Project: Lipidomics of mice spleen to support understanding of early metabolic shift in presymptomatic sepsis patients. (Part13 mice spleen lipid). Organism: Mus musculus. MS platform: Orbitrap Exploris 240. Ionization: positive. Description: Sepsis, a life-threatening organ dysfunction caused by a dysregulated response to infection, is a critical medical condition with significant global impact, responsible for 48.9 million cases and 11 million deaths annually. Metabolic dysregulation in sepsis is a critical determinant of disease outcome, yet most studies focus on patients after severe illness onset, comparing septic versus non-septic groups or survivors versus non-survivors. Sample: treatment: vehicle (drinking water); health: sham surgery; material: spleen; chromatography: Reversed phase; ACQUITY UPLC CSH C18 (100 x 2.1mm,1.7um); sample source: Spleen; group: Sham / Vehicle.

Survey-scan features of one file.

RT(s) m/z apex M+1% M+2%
849 854.699 2.2e5 72 -
850 1225.302 1.7e6 102 72
850 1224.301 1.3e6 - -
850 888.304 1.2e6 83 70
850 770.258 6.3e5 79 63
850 724.534 3.4e5 - -
850 1308.296 3.2e5 - -
850 625.237 2.0e5 - -
851 844.679 1.1e6 54 -
851 1283.367 8.4e5 - -
851 771.611 5.0e5 - -
851 1356.255 4.0e5 - -
851 766.654 6.4e5 68 -
851 841.715 4.4e5 - -
851 344.228 2.5e5 - -
852 758.258 1.7e6 50 59
852 711.555 1.3e6 73 -
852 762.660 1.1e6 37 -
852 1067.645 1.1e6 81 -
852 727.528 7.3e5 71 -
852 1084.674 5.7e5 - -
852 748.645 4.4e5 58 -
852 323.836 3.7e5 - -
852 274.274 3.4e5 - -
852 283.175 3.3e5 - -
852 734.628 2.6e5 - -
853 1296.203 2.4e6 73 -
853 1335.392 2.3e6 - -
853 1294.164 2.0e6 - -
853 1294.566 2.0e6 - -
853 1315.294 1.9e6 118 -
853 1280.364 1.1e6 107 106
853 203.086 1.1e6 - -
853 1321.378 1.1e6 - -
853 359.029 1.1e6 - -
853 1296.524 1.1e6 - -
853 299.062 8.7e5 - -
853 1259.327 8.3e5 109 -
853 634.613 6.9e5 - -
853 268.979 6.9e5 - -
853 482.405 6.7e5 - -
853 1264.329 6.6e5 - -
853 565.567 5.5e5 - -
853 323.597 5.0e5 - -
853 324.097 4.9e5 - -
853 537.536 4.8e5 - -
853 526.431 4.4e5 - -
853 685.204 4.1e5 - -
853 1366.448 4.1e5 - -
853 1285.364 4.0e5 - -
853 324.346 3.9e5 - -
853 828.684 3.9e5 - -
853 323.847 3.8e5 - -
853 496.421 3.0e5 - -
853 323.586 2.9e5 - -
853 355.070 9.0e5 33 -
853 870.695 6.0e5 - -
853 818.663 5.6e5 - -
853 432.280 3.6e5 - -
853 258.098 3.4e5 - -
853 528.410 3.4e5 - -
853 476.306 3.2e5 - -
853 611.629 3.0e5 - -
853 463.130 2.7e5 - -
853 732.615 2.7e5 - -
853 772.616 2.4e5 - -
854 792.672 7.7e5 46 -
854 797.627 6.5e5 - -
854 1356.319 5.0e5 87 -
854 1414.375 4.1e5 - -
855 1161.348 4.7e5 - -
855 710.515 3.5e5 - -
855 1285.274 2.9e5 - -
855 698.255 2.7e5 - -
855 687.514 1.3e6 47 -
855 1284.365 5.8e5 - -
855 704.507 4.5e5 - -
855 749.485 4.0e5 - -
855 920.709 3.6e5 66 -
855 224.128 3.3e5 - -
855 682.501 3.2e5 - -
855 1073.307 2.4e5 - -
855 1151.308 2.0e5 - -
856 642.603 2.2e6 47 9
856 597.545 1.5e6 43 -
856 341.305 1.3e6 - -
856 313.274 1.3e6 - -
856 750.407 1.1e6 49 47
856 1232.040 1.0e6 83 47
856 1211.109 7.7e5 66 -
856 670.634 6.4e5 42 -
856 677.485 4.7e5 - -
856 950.801 3.6e5 - -
856 1308.298 2.9e5 - -
856 755.501 2.8e5 - -
856 668.583 2.4e5 - -
856 1412.382 2.2e5 - -
856 777.234 2.1e5 - -
857 1309.298 4.2e5 102 -
857 549.507 2.5e5 - -
857 1312.301 2.0e5 - -
857 894.695 1.4e6 52 23
857 1113.340 1.3e6 - -
857 1112.339 1.2e6 - -
857 1242.081 9.1e5 97 46
857 1084.305 6.8e5 85 94
857 1098.319 3.6e5 86 95
857 1123.241 3.3e5 - -
858 1142.384 2.3e6 107 109
858 1155.382 9.2e5 - -
858 1146.265 6.3e5 74 -
858 668.618 5.1e5 - -
858 1160.285 4.1e5 - -
858 359.029 4.0e5 - -
858 744.671 3.3e5 - -
858 682.635 3.2e5 - -
858 1286.272 3.0e5 - -
858 1039.268 2.9e5 - -
858 1159.289 2.8e5 - -
858 1037.268 2.3e5 - -
858 686.202 2.1e5 - -
858 1341.336 1.9e5 122 -
859 661.517 1.7e6 39 9
859 721.596 1.7e6 52 -
859 1156.387 1.6e6 93 86
859 666.603 1.4e6 39 -
859 716.640 1.0e6 44 -
859 671.559 7.7e5 49 -
859 778.589 6.9e5 61 -
859 1115.516 6.2e5 - -
859 1141.366 4.1e5 - -
859 1115.484 3.7e5 - -
859 696.650 2.8e5 - -
859 268.978 2.3e5 - -
859 781.582 2.3e5 - -
859 605.551 2.2e5 - -
859 710.394 2.1e5 - -
859 700.254 1.8e5 - -
859 951.288 2.5e5 - -
860 1188.362 1.3e6 - -
860 1187.358 1.0e6 - -
860 749.548 9.5e5 - -
860 1186.358 8.4e5 - -
860 1010.323 6.0e5 78 85
860 548.504 5.7e5 - -
860 772.623 4.5e5 58 -
860 765.522 4.4e5 - -
860 786.640 4.0e5 - -
860 800.655 2.9e5 - -
860 727.566 2.7e5 63 -
860 950.286 2.3e5 - -
860 942.203 2.0e5 70 -
860 1339.378 2.0e5 - -
861 744.593 1.5e6 63 19
861 751.558 2.7e5 - -
861 774.357 5.2e5 40 -
861 1283.297 2.9e5 - -
862 694.598 6.1e5 38 -
862 750.661 3.0e5 - -
862 699.553 2.7e5 - -
862 715.528 2.3e5 73 -
863 707.704 1.9e6 52 12
863 772.274 9.9e5 68 54
863 870.694 9.3e5 48 19
863 693.689 5.3e5 50 -
863 735.734 2.6e5 - -
863 738.598 2.2e5 - -
863 732.582 1.9e5 - -
863 580.603 1.8e5 - -
863 1318.232 9.7e5 95 49
863 706.682 4.0e5 - -
863 749.750 3.0e5 - -
863 692.663 1.9e5 - -
863 784.666 1.9e5 - -
863 1283.367 1.8e5 - -
864 892.244 1.6e6 88 83
864 1233.272 4.5e5 88 -
864 1292.217 3.2e5 - -
864 1307.402 2.2e5 - -
865 695.702 1.7e6 50 8
865 604.603 1.4e6 49 11
865 660.569 4.6e5 48 -
865 1177.210 3.9e5 89 -
865 1232.274 3.5e5 - -
865 850.655 3.4e5 53 73
865 681.688 3.2e5 42 -
865 720.614 2.0e5 - -
865 817.715 4.4e5 53 -
865 794.687 3.9e5 57 -
865 902.664 2.2e5 - -
865 1191.261 1.9e5 - -
866 1206.293 2.4e6 115 -
866 906.259 1.9e6 - -
866 1262.355 1.0e6 - -
866 1248.329 1.8e5 100 -
866 1382.290 2.0e6 123 -
866 907.260 1.8e6 88 53
866 1409.409 1.4e6 - -
866 1263.356 1.3e6 110 88
866 468.390 3.2e5 - -
